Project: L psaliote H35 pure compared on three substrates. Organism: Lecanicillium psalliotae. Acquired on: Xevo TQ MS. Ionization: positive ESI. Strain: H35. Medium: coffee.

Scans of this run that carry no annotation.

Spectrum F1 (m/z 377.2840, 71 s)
ProductMz,RelativeIntensity
197.0213,12
206.0114,11
237.0521,12
237.1598,18
251.1789,11
293.0177,11
293.2252,12
335.1658,100
336.1747,41
337.1849,62

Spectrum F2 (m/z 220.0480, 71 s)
ProductMz,RelativeIntensity
97.9679,100
108.0426,24
140.9597,20
141.0122,23
141.9600,42
148.0712,34
158.9733,27
201.0515,22
202.0479,29
204.0720,17

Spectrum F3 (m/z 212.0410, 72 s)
ProductMz,RelativeIntensity
129.9521,51
129.9986,42
131.9527,48
151.0614,39
155.0629,35
165.0727,35
171.0873,41
172.9746,41
175.0003,41
194.0805,100

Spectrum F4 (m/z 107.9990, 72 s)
ProductMz,RelativeIntensity
80.0466,77
83.0642,100

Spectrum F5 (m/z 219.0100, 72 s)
ProductMz,RelativeIntensity
141.0120,50
150.0494,21
159.0029,30
162.0535,34
176.1507,25
181.9891,36
194.0801,29
200.9184,26
201.0490,100
204.0663,22

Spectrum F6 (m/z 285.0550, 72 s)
ProductMz,RelativeIntensity
159.1153,40
173.8636,38
196.9948,42
199.8909,38
200.9844,56
201.8679,75
202.9593,44
243.2234,45
243.9876,38
268.9776,100

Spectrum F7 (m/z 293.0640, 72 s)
ProductMz,RelativeIntensity
165.9599,50
205.9897,45
206.9904,49
208.9995,51
226.8933,48
250.0914,46
250.9733,49
251.0120,46
251.0828,100
278.0845,46

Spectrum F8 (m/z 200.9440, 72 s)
ProductMz,RelativeIntensity
94.0691,86
96.9611,100
97.9685,86
101.9422,50
117.9308,68
117.9408,54
142.9097,90
160.9110,51
163.0049,70
186.0579,93

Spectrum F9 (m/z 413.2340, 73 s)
ProductMz,RelativeIntensity
172.0248,70
189.0166,66
221.9909,61
243.9984,64
301.1433,100
339.0914,57
356.9472,63
367.9987,58
395.0525,77
397.3000,56

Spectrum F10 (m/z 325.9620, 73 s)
ProductMz,RelativeIntensity
172.8605,8
202.8681,12
214.9711,4
226.8725,4
240.9775,4
240.9948,5
242.9727,4
246.8610,12
285.1013,100
286.1048,25

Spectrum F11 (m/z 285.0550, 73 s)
ProductMz,RelativeIntensity
153.9712,38
157.8737,38
183.9881,36
198.9807,37
199.9893,43
200.9822,44
243.0752,40
243.9843,53
268.0029,35
268.9796,100

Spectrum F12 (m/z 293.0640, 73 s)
ProductMz,RelativeIntensity
152.9552,32
179.8701,25
185.9824,28
201.0480,51
206.9805,100
212.9774,36
226.8739,25
251.9990,33
253.0932,38
255.0673,32

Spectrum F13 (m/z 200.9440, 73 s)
ProductMz,RelativeIntensity
96.9615,75
97.9715,47
113.9648,23
117.9353,75
120.9732,42
158.9649,36
159.9431,40
174.0523,24
181.0336,22
186.0557,100

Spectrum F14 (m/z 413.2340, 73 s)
ProductMz,RelativeIntensity
216.9809,58
222.9990,73
282.0163,96
286.0633,63
292.8847,64
296.9244,59
301.1511,100
309.2715,63
309.8900,62
326.0041,88

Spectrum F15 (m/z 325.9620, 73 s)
ProductMz,RelativeIntensity
172.8640,10
202.8752,8
240.9926,5
242.9786,9
246.8550,14
246.8680,12
284.1002,6
285.1001,100
286.1026,21
287.1097,5

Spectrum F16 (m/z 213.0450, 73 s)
ProductMz,RelativeIntensity
131.9297,100
133.9301,50
138.0332,46
175.0144,56
175.9815,49
185.0799,48
188.0804,59
194.0829,67
195.0791,45
196.0900,50

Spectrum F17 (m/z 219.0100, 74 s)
ProductMz,RelativeIntensity
91.0556,35
141.0110,78
159.0225,37
162.0535,36
176.0710,43
179.0934,44
201.0419,100
202.0841,36
202.0938,68
204.0662,53

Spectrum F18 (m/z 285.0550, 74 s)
ProductMz,RelativeIntensity
157.8770,53
165.9702,48
172.9887,55
181.8739,45
188.9855,100
242.9980,53
243.0956,46
243.9729,60
246.0932,51
270.0740,62

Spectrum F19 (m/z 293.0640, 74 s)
ProductMz,RelativeIntensity
180.8655,37
185.9903,41
194.9967,46
204.9695,100
208.0105,47
208.9893,44
210.0009,43
212.9608,47
249.0152,62
254.0910,41

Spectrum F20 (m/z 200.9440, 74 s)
ProductMz,RelativeIntensity
96.9610,53
97.9692,100
115.9805,51
117.9349,79
141.9623,55
142.9045,87
158.9742,57
186.0494,61
186.0608,67
186.0932,60

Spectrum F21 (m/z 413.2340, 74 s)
ProductMz,RelativeIntensity
231.9908,71
242.0553,47
282.0180,61
301.1419,100
311.1493,84
353.9976,70
368.0394,52
368.0944,49
375.0258,72
379.9601,78

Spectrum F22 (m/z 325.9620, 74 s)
ProductMz,RelativeIntensity
172.8699,7
202.8742,10
214.9720,7
240.9779,6
246.8597,41
267.9906,9
284.0978,9
285.1002,100
286.1013,29
303.1161,9

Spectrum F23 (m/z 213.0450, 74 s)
ProductMz,RelativeIntensity
99.9530,40
129.9975,35
130.9969,28
131.9322,100
133.9236,33
146.9684,29
172.0097,30
180.0302,32
186.0965,27
194.0779,41

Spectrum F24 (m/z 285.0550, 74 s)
ProductMz,RelativeIntensity
111.8710,47
172.9840,47
200.9855,69
208.9700,69
238.9644,56
243.9955,61
244.0857,48
245.0471,49
268.9824,100
270.9701,61

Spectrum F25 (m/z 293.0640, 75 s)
ProductMz,RelativeIntensity
139.0023,62
155.0357,55
178.9727,74
180.9557,72
182.9720,61
209.9783,84
251.0702,99
251.9770,65
254.9995,100
293.0663,64

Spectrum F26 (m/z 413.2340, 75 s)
ProductMz,RelativeIntensity
173.0426,71
199.0103,62
214.9428,54
313.9286,74
354.0288,67
356.0403,53
372.9950,65
375.0313,59
396.2615,53
397.2934,100

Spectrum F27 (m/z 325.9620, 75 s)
ProductMz,RelativeIntensity
195.9885,8
202.8708,10
222.9926,8
223.0586,7
239.0147,8
243.0437,5
246.8633,20
284.1011,5
285.1020,100
286.1055,14

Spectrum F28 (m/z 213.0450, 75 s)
ProductMz,RelativeIntensity
97.9659,60
128.9518,77
131.9278,100
143.9810,57
152.0698,94
172.9746,62
173.0440,55
175.0117,52
176.0712,60
196.1037,52

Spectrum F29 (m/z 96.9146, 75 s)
ProductMz,RelativeIntensity
50.8080,74
56.0274,49
56.8227,48
73.4277,54
74.6497,49
80.9669,53
86.6273,100
90.3134,55
90.7247,46
93.9576,78

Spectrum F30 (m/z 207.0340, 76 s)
ProductMz,RelativeIntensity
108.0489,100
108.0600,30
125.9725,29
126.9489,90
136.0768,29
150.0574,24
162.0654,46
167.9725,59
178.0863,47
190.0816,51

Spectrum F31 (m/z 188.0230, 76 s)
ProductMz,RelativeIntensity
108.9545,41
113.9440,30
149.0258,77
149.9634,43
150.0730,61
160.0775,40
172.0710,96
173.0648,100
173.0804,51
174.0632,42

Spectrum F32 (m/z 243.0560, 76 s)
ProductMz,RelativeIntensity
91.0554,41
123.1154,52
125.0123,52
151.8685,43
158.9633,48
192.9805,100
196.0470,46
205.0131,55
225.0957,56
229.0291,46

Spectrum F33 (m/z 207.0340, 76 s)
ProductMz,RelativeIntensity
108.0460,22
120.0766,27
126.9464,100
148.0366,25
161.0765,23
162.0643,23
166.1224,36
188.0652,36
190.0900,33
192.0655,33

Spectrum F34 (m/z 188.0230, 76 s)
ProductMz,RelativeIntensity
91.0598,47
107.9520,56
109.9438,100
148.0920,65
149.0284,56
149.9715,49
150.0718,51
150.9738,64
156.0169,54
162.0949,59

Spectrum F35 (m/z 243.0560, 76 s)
ProductMz,RelativeIntensity
112.9696,48
148.1157,35
161.9755,28
180.9849,29
184.0237,26
185.0118,26
196.0725,25
200.0681,24
200.9837,100
203.0847,28

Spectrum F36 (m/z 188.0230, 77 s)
ProductMz,RelativeIntensity
109.9502,40
143.1717,37
146.0591,46
149.0263,100
150.9728,26
156.0240,18
160.0711,47
163.0776,21
164.0696,26
173.0603,43

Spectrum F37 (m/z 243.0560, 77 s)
ProductMz,RelativeIntensity
156.9978,100
165.0722,54
172.9975,47
198.9895,48
200.9866,69
202.9822,46
206.1405,64
211.0825,56
219.1390,73
226.0735,44

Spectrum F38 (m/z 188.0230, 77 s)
ProductMz,RelativeIntensity
107.9519,43
109.0551,24
118.0321,20
126.0263,29
131.9246,19
149.0230,100
152.0209,36
162.0536,33
173.0699,24
175.0616,21

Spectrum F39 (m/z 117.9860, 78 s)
ProductMz,RelativeIntensity
92.0187,83
93.0312,100
93.0717,94

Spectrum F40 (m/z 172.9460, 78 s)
ProductMz,RelativeIntensity
89.9371,28
111.0301,56
112.9557,34
130.0645,76
130.9691,100
146.0546,35
146.0631,76
147.0719,39
148.0748,88
159.0715,49

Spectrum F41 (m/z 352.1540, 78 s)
ProductMz,RelativeIntensity
134.9842,71
163.0339,100
180.9825,57
188.9930,56
206.9787,92
224.0348,56
250.0229,75
251.0019,66
275.0072,58
313.0539,89

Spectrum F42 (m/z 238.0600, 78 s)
ProductMz,RelativeIntensity
108.0472,38
122.0607,34
143.9764,26
153.9968,49
154.9803,100
159.0219,26
196.0058,54
197.9951,44
199.9988,26
220.0966,69

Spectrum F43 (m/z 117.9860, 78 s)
ProductMz,RelativeIntensity
58.0620,54
58.0703,100
90.0364,62
90.0473,34
91.0558,46
92.0464,48
102.0151,35

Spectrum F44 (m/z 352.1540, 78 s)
ProductMz,RelativeIntensity
177.9723,36
186.9727,48
192.9935,50
210.9689,35
250.9979,100
265.9900,33
267.0021,33
309.0436,33
310.0930,45
312.0035,59

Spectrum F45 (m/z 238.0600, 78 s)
ProductMz,RelativeIntensity
154.9795,100
156.0104,36
192.1010,35
196.0057,21
196.9739,25
196.9930,30
198.0094,35
198.9654,26
220.0948,38
222.0764,33

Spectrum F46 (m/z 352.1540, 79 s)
ProductMz,RelativeIntensity
157.9886,59
163.0385,63
178.9787,67
181.9646,52
195.0022,50
223.9949,64
250.9580,52
270.9886,50
311.0294,72
312.0142,100

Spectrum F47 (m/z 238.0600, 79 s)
ProductMz,RelativeIntensity
153.9994,42
154.9761,100
156.9926,37
177.0739,45
192.0711,36
194.0808,35
197.0074,48
197.9917,30
220.1550,32
222.0745,30

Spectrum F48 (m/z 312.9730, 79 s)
ProductMz,RelativeIntensity
151.9342,36
153.9676,34
207.8203,50
211.0557,37
224.9496,41
227.0047,100
255.1897,36
273.0078,56
275.0129,44
275.0342,38

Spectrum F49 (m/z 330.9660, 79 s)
ProductMz,RelativeIntensity
173.8636,24
203.0005,27
227.0110,34
228.9886,34
239.9643,27
250.9946,25
254.8702,100
270.9809,26
272.8819,26
285.0011,36

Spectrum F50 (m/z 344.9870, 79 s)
ProductMz,RelativeIntensity
142.9821,53
152.9592,57
172.9899,54
185.0139,54
186.9687,88
196.9503,50
199.0113,100
202.9904,60
222.9772,58
236.9801,67

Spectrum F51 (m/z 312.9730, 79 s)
ProductMz,RelativeIntensity
180.9928,89
184.9636,45
208.9880,49
225.9664,100
226.9906,81
270.0411,69
270.9952,49
271.0497,50
274.9832,56
275.0200,51

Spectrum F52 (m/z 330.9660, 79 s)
ProductMz,RelativeIntensity
71.0484,22
159.9798,33
201.0034,24
201.9903,25
214.9740,44
215.0364,22
239.0474,24
241.0185,42
254.8673,100
287.0198,52

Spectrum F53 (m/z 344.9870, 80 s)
ProductMz,RelativeIntensity
142.9863,80
158.9698,72
170.9729,89
172.9916,90
175.0042,74
200.9858,88
202.9965,86
256.9883,100
265.0528,70
307.1399,70

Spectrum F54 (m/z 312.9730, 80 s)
ProductMz,RelativeIntensity
140.9668,70
183.9835,77
200.9804,60
225.0046,85
226.9941,68
227.0140,100
234.0234,58
270.9793,78
273.0073,94
274.0184,64

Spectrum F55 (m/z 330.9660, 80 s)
ProductMz,RelativeIntensity
142.9737,16
164.8750,19
200.9896,16
214.9791,18
252.8773,15
254.8671,100
255.8665,24
290.0101,16
290.9901,21
292.0063,25

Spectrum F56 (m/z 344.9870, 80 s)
ProductMz,RelativeIntensity
163.0118,65
163.9932,59
185.9979,70
204.9864,61
225.0379,92
231.0287,85
258.9855,68
261.9849,100
285.1184,70
288.0352,58

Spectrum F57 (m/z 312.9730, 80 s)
ProductMz,RelativeIntensity
155.0982,24
197.0372,25
230.0100,30
230.8794,25
267.0587,41
270.9983,38
273.0022,100
273.0154,27
273.9709,25
275.0387,29

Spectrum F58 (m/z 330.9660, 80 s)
ProductMz,RelativeIntensity
128.9655,100
169.9622,64
175.0036,75
202.9814,89
213.9976,86
246.8624,73
254.8623,83
254.8771,94
289.0100,69
293.0161,83

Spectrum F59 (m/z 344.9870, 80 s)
ProductMz,RelativeIntensity
142.9791,61
198.9624,47
215.0060,49
237.9762,68
239.9621,48
242.1712,48
258.8828,48
265.9798,49
266.9966,46
303.0278,100

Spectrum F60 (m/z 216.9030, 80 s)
ProductMz,RelativeIntensity
94.9068,22
108.0673,23
114.9572,24
128.1535,23
135.9602,26
176.0151,23
196.2241,25
201.0512,100
201.0732,23
202.0465,56

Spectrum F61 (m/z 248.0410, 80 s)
ProductMz,RelativeIntensity
130.0908,64
133.0990,52
142.9814,78
166.9763,100
188.0669,97
206.9073,54
209.0049,57
210.0017,59
229.1042,59
232.0678,75

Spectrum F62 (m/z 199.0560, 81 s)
ProductMz,RelativeIntensity
96.9609,56
97.9705,100
100.9321,31
117.9366,60
141.9601,33
156.9796,40
161.0695,33
163.0877,46
164.0854,33
181.0965,55

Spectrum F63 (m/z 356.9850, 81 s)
ProductMz,RelativeIntensity
160.9909,64
231.9837,54
250.9749,63
267.9987,81
269.0363,55
275.9843,57
278.9810,56
316.9420,82
324.9856,81
341.0159,100

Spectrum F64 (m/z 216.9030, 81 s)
ProductMz,RelativeIntensity
77.0363,22
141.0085,100
159.0218,18
178.0061,18
183.9284,19
192.0955,17
201.0338,20
201.0463,68
201.0833,25
202.0516,35

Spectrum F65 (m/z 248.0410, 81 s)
ProductMz,RelativeIntensity
142.9804,57
166.9793,60
192.9824,37
206.9989,42
207.9868,38
208.0090,42
210.9899,100
212.9702,56
230.0826,94
233.0027,39

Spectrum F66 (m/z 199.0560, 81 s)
ProductMz,RelativeIntensity
96.9602,75
117.9358,100
141.9657,35
142.9094,34
156.9804,49
157.0065,62
163.0865,56
174.0931,47
181.0957,68
183.0474,34

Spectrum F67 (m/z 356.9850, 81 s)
ProductMz,RelativeIntensity
138.9674,56
142.9819,71
186.9911,59
210.0130,66
260.1631,49
275.0263,100
275.9682,54
305.0327,51
310.0168,77
341.0200,85

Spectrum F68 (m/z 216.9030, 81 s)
ProductMz,RelativeIntensity
127.0074,47
141.0103,89
147.0729,22
161.0598,20
176.0183,25
192.1006,35
198.9800,18
201.0464,100
201.0811,19
202.0455,35

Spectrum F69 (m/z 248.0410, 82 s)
ProductMz,RelativeIntensity
136.0395,54
142.9798,100
144.0593,41
160.0757,40
174.9892,58
175.0046,63
185.9840,54
192.9808,62
206.9853,40
233.0966,39

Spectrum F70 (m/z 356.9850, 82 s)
ProductMz,RelativeIntensity
183.0043,64
192.9886,60
200.0072,60
268.0036,61
270.0504,74
299.0335,60
309.9728,60
340.2448,81
341.0219,100
342.0200,71

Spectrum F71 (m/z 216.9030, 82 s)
ProductMz,RelativeIntensity
112.0437,14
141.0079,44
141.0180,24
154.9780,18
159.0204,20
176.0699,23
177.9724,20
179.0852,15
201.0467,100
202.0849,14

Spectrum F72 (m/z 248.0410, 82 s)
ProductMz,RelativeIntensity
112.9669,69
142.9795,83
166.9783,73
167.9877,44
175.0057,71
188.0750,83
188.9109,57
192.9806,100
229.1047,61
230.0811,82

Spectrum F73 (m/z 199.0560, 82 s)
ProductMz,RelativeIntensity
96.9622,61
97.9695,38
106.9915,38
117.9388,76
121.0782,57
160.9645,48
163.0896,36
173.0707,52
181.0963,100
185.0627,40

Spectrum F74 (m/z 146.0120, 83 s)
ProductMz,RelativeIntensity
67.0547,30
96.9608,62
107.0572,25
108.0466,64
119.0528,38
121.0313,48
122.0595,100
127.0560,23
130.0063,82
130.0690,47

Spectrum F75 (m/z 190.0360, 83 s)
ProductMz,RelativeIntensity
98.9499,44
108.0405,63
108.9550,36
109.9504,70
148.0780,53
149.0230,46
149.9679,100
150.0718,36
150.9658,38
177.0562,36

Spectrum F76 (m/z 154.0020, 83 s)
ProductMz,RelativeIntensity
72.9377,25
108.0420,6
109.0715,11
111.9676,5
113.9642,100
115.9685,4
120.0103,7
135.0503,5
136.0401,7
138.0221,5

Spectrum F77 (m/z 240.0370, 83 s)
ProductMz,RelativeIntensity
154.9810,94
155.0031,100
156.0110,89
159.0057,54
183.9314,51
197.9844,54
198.9679,97
201.0014,61
203.0029,62
222.0733,68

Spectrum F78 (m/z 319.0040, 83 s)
ProductMz,RelativeIntensity
123.1202,46
188.0956,48
224.8814,53
238.8725,42
240.0636,62
240.9848,69
248.0031,49
274.0730,78
279.9994,100
301.0260,43

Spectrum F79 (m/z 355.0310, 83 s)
ProductMz,RelativeIntensity
156.9819,40
178.0721,39
204.9770,39
211.9620,32
224.0010,34
224.9873,39
250.9975,100
269.0041,47
285.0289,34
313.0334,38

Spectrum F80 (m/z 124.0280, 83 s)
ProductMz,RelativeIntensity
77.0398,6
80.0509,6
94.0719,8
95.0656,6
96.0491,16
108.0456,16
109.0519,100
110.0504,9
111.0343,7

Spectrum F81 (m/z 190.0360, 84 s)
ProductMz,RelativeIntensity
105.9745,36
108.0489,100
109.9530,77
123.9629,45
146.0694,36
148.0781,44
149.0226,57
173.0712,74
175.0618,42
176.0739,38

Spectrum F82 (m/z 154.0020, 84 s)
ProductMz,RelativeIntensity
71.0316,4
72.9367,50
97.0046,3
113.9649,100
114.9641,3
120.0086,4
135.0582,6
136.0381,14
136.9915,3
138.0175,4

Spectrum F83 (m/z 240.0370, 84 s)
ProductMz,RelativeIntensity
154.9748,31
154.9869,34
156.0088,50
183.0854,37
198.9698,42
199.9979,100
200.9726,27
201.0105,42
212.0372,35
222.0744,33

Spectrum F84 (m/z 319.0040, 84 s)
ProductMz,RelativeIntensity
187.0084,67
213.8728,75
216.8833,86
237.9825,100
277.9551,59
280.0859,70
280.1065,80
281.0211,67
301.0787,90
304.0903,85

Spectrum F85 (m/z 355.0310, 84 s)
ProductMz,RelativeIntensity
124.9695,37
163.0371,97
222.9781,55
244.8376,47
251.0003,100
253.9798,34
269.0119,42
285.0878,38
314.0786,43
317.9623,40

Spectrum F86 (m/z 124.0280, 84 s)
ProductMz,RelativeIntensity
96.0434,26
108.0406,10
109.0527,100

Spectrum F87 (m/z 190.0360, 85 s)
ProductMz,RelativeIntensity
109.9494,100
113.9419,53
148.0776,45
149.0191,30
149.0814,33
162.0973,36
173.0754,62
174.0887,90
175.0390,42
176.0695,55

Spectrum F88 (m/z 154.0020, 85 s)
ProductMz,RelativeIntensity
72.9379,32
90.9490,4
108.0439,4
109.0639,4
112.9612,6
113.9641,100
120.0076,16
129.0694,5
136.0389,14
138.0159,6

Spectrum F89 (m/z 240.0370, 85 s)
ProductMz,RelativeIntensity
99.9408,36
153.9953,44
154.9799,90
156.0110,93
156.9927,49
168.0264,70
177.0334,37
183.9309,39
183.9410,62
200.0038,100

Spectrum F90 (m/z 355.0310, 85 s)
ProductMz,RelativeIntensity
136.9680,57
163.0335,62
165.9569,58
170.9906,60
250.9902,79
271.0359,69
285.0018,58
292.0875,76
317.0092,89
341.0154,100

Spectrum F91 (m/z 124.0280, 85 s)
ProductMz,RelativeIntensity
96.0474,20
96.0688,6
109.0523,100
110.0553,7

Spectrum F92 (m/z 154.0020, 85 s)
ProductMz,RelativeIntensity
72.9371,38
99.9685,5
112.0407,6
113.9650,100
120.0068,12
123.0175,4
136.0366,5
136.0787,5
138.0178,6
139.0319,4

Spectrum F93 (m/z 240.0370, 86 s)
ProductMz,RelativeIntensity
142.9099,38
154.9785,100
165.0775,49
198.9724,38
199.9974,60
222.0719,48
222.9549,45
223.0188,36
223.1049,38
225.0945,52

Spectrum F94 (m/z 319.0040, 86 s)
ProductMz,RelativeIntensity
134.9877,45
191.9747,67
193.0002,53
275.0717,84
279.1066,51
281.0367,52
281.1210,43
281.9995,46
285.0331,51
304.1073,100

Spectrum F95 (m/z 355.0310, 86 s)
ProductMz,RelativeIntensity
182.9856,90
194.9928,81
196.9856,80
208.9855,65
226.9940,73
227.0106,70
314.9880,64
317.0437,67
338.0886,69
340.2433,100

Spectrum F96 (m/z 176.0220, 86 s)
ProductMz,RelativeIntensity
96.9365,37
96.9613,100
130.0641,36
131.0598,56
133.0469,53
133.0781,61
137.9652,76
137.9866,84
148.0803,38
150.0952,41

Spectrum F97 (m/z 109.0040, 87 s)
ProductMz,RelativeIntensity
80.0503,100
94.0292,43

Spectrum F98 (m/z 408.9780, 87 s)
ProductMz,RelativeIntensity
155.9844,96
186.9753,95
222.9672,100
258.9588,90
306.0275,71
321.2165,75
325.8913,95
337.1153,66
352.9914,92
367.0301,98

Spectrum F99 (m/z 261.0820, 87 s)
ProductMz,RelativeIntensity
174.9692,15
177.0044,17
178.9791,27
179.9751,100
180.9593,23
196.9501,22
220.9806,19
221.0045,40
221.9778,16
244.1001,43

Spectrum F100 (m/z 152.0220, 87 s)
ProductMz,RelativeIntensity
72.9378,70
106.0616,6
108.0421,6
109.0672,5
110.0619,8
113.9638,100
122.0835,8
124.0404,7
134.0650,15
138.0163,15
